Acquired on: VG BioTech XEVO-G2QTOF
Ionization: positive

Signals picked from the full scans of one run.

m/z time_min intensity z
149.933 10.09 1.3e2 -
132.535 10.09 1.2e2 -
317.121 10.09 1.5e2 -
283.263 10.10 3.1e2 -
427.074 10.10 1.3e2 -
143.960 10.10 1.4e2 -
176.088 10.11 2.0e2 -
205.085 10.11 1.7e2 -
449.107 10.11 1.3e2 -
113.517 10.11 1.5e2 -
186.981 10.12 4.1e2 -
279.155 10.12 2.1e2 -
111.515 10.12 1.7e2 -
156.990 10.12 1.8e2 -
109.521 10.12 1.6e2 -
141.984 10.13 1.9e2 -
281.250 10.13 1.5e2 -
179.999 10.13 1.3e2 -
142.124 10.15 2.9e2 -
223.990 10.15 2.9e2 -
255.233 10.15 1.4e2 -
99.512 10.15 1.4e2 -
176.091 10.15 1.3e2 -
284.909 10.16 2.4e2 -
185.988 10.16 1.6e2 -
283.259 10.17 3.8e2 -
160.098 10.17 1.4e2 -
149.019 10.17 2.1e2 -
381.075 10.17 1.9e2 -
142.988 10.17 1.3e2 -
188.955 10.17 1.7e2 -
132.530 10.17 1.2e2 -
223.986 10.18 3.0e2 -
91.499 10.18 1.2e2 -
186.980 10.18 3.4e2 -
279.230 10.18 1.9e2 -
190.959 10.18 1.7e2 -
171.148 10.18 1.6e2 -
91.505 10.19 1.8e2 -
163.039 10.19 2.4e2 -
251.138 10.19 1.8e2 -
106.085 10.19 1.2e2 -
113.018 10.20 3.1e2 -
188.957 10.20 1.1e2 -
297.237 10.20 1.4e2 -
131.533 10.21 2.9e2 -
163.036 10.21 2.3e2 -
182.961 10.21 2.1e2 -
235.175 10.21 1.2e2 -
156.990 10.22 1.8e2 -
449.099 10.22 1.4e2 -
141.977 10.22 1.1e2 -
151.033 10.22 1.7e2 -
255.224 10.22 1.3e2 -
188.957 10.23 1.7e2 -
147.078 10.23 1.4e2 -
91.502 10.23 2.2e2 -
121.064 10.23 1.4e2 -
223.987 10.24 3.1e2 -
141.986 10.24 1.5e2 -
381.081 10.25 1.9e2 -
284.910 10.25 1.3e2 -
110.022 10.25 1.2e2 -
184.980 10.25 4.1e2 -
110.019 10.25 2.0e2 -
158.116 10.25 1.6e2 -
251.131 10.26 1.4e2 -
165.982 10.26 1.3e2 -
163.040 10.27 2.9e2 -
195.994 10.27 1.4e2 -
195.990 10.28 2.1e2 -
158.963 10.28 1.3e2 -
186.978 10.28 3.5e2 -
281.246 10.28 2.0e2 -
99.512 10.28 1.5e2 -
267.274 10.28 1.4e2 -
223.983 10.29 2.7e2 -
94.046 10.29 1.9e2 -
171.153 10.29 1.3e2 -
113.016 10.30 3.4e2 -
143.957 10.30 1.4e2 -
251.136 10.30 1.4e2 -
186.986 10.30 2.2e2 -
279.230 10.30 2.0e2 -
140.994 10.31 1.9e2 -
153.137 10.31 1.2e2 -
176.091 10.33 1.4e2 -
255.229 10.33 2.7e2 -
381.076 10.33 1.8e2 -
186.981 10.34 2.8e2 -
223.994 10.34 1.7e2 -
149.929 10.34 1.5e2 -
91.503 10.34 2.4e2 -
147.932 10.34 1.5e2 -
178.990 10.34 1.4e2 -
409.266 10.34 1.3e2 -
149.933 10.34 1.3e2 -
354.409 10.34 1.1e2 -
141.982 10.35 3.6e2 -
130.049 10.35 3.3e2 -
148.060 10.35 1.8e2 -
142.988 10.35 1.1e2 -
163.039 10.35 3.0e2 -
147.074 10.35 1.6e2 -
94.044 10.35 2.8e2 -
188.958 10.35 1.4e2 -
109.521 10.35 1.4e2 -
284.263 10.36 1.9e2 -
85.075 10.36 1.7e2 -
151.035 10.36 1.4e2 -
182.960 10.37 2.0e2 -
147.931 10.37 1.8e2 -
101.071 10.37 1.6e2 -
156.993 10.37 1.4e2 -
140.996 10.37 2.4e2 -
128.107 10.37 2.2e2 -
156.990 10.37 2.1e2 -
149.023 10.37 1.3e2 -
178.993 10.37 1.1e2 -
227.198 10.37 1.7e2 -
195.992 10.37 1.6e2 -
381.082 10.38 2.0e2 -
160.983 10.38 1.1e2 -
256.913 10.38 1.4e2 -
131.536 10.39 1.7e2 -
267.266 10.39 1.4e2 -
176.098 10.39 1.3e2 -
188.958 10.40 1.1e2 -
171.149 10.40 2.9e2 -
281.252 10.40 1.8e2 -
160.096 10.40 1.8e2 -
132.530 10.40 1.4e2 -
284.267 10.40 1.4e2 -
153.133 10.41 1.3e2 -
139.989 10.41 3.6e2 -
130.048 10.41 3.0e2 -
449.106 10.41 2.2e2 -
142.124 10.41 1.9e2 -
151.037 10.41 1.4e2 -
148.060 10.41 3.1e2 -
182.961 10.41 2.0e2 -
283.269 10.42 2.7e2 -
163.032 10.42 1.5e2 -
163.041 10.42 3.0e2 -
85.077 10.42 1.7e2 -
465.170 10.42 1.3e2 -
223.988 10.43 3.9e2 -
228.228 10.43 1.7e2 -
267.262 10.43 1.3e2 -
188.955 10.43 2.8e2 -
94.044 10.44 1.5e2 -
355.097 10.44 1.1e2 -
149.927 10.44 1.2e2 -
279.090 10.45 1.2e2 -
284.907 10.45 1.9e2 -
190.958 10.45 1.5e2 -
281.243 10.45 1.2e2 -
140.991 10.46 2.1e2 -
130.050 10.46 3.4e2 -
439.191 10.46 1.5e2 -
173.131 10.47 3.8e2 -
255.234 10.47 2.3e2 -
301.218 10.47 4.3e2 -
255.211 10.47 4.1e2 -
223.985 10.48 4.0e2 -
90.502 10.48 3.7e2 -
267.267 10.48 1.3e2 -
90.515 10.48 1.2e2 -
195.992 10.50 1.2e2 -
190.955 10.51 1.6e2 -
283.270 10.51 3.6e2 -
284.913 10.51 3.1e2 -
153.126 10.51 1.3e2 -
140.993 10.52 3.1e2 -
171.151 10.52 1.5e2 -
147.932 10.52 1.4e2 -
110.020 10.52 1.9e2 -
465.176 10.52 1.6e2 -
354.937 10.52 1.4e2 -
299.198 10.53 3.7e2 1
141.983 10.53 3.5e2 -
131.532 10.53 2.5e2 -
195.996 10.53 1.3e2 -
349.204 10.54 1.3e2 -
173.135 10.54 2.0e2 -
156.991 10.54 1.9e2 -
633.415 10.54 1.6e2 -
149.024 10.54 1.4e2 -
286.904 10.54 1.9e2 -
169.086 10.54 1.3e2 -
615.395 10.55 2.1e2 -
297.248 10.55 1.8e2 -
615.407 10.55 2.7e2 -
315.195 10.55 2.0e2 -
106.085 10.55 1.2e2 -
633.432 10.55 1.2e2 -
449.103 10.56 1.2e2 -
186.981 10.56 4.1e2 -
91.503 10.56 3.3e2 -
190.960 10.56 3.1e2 -
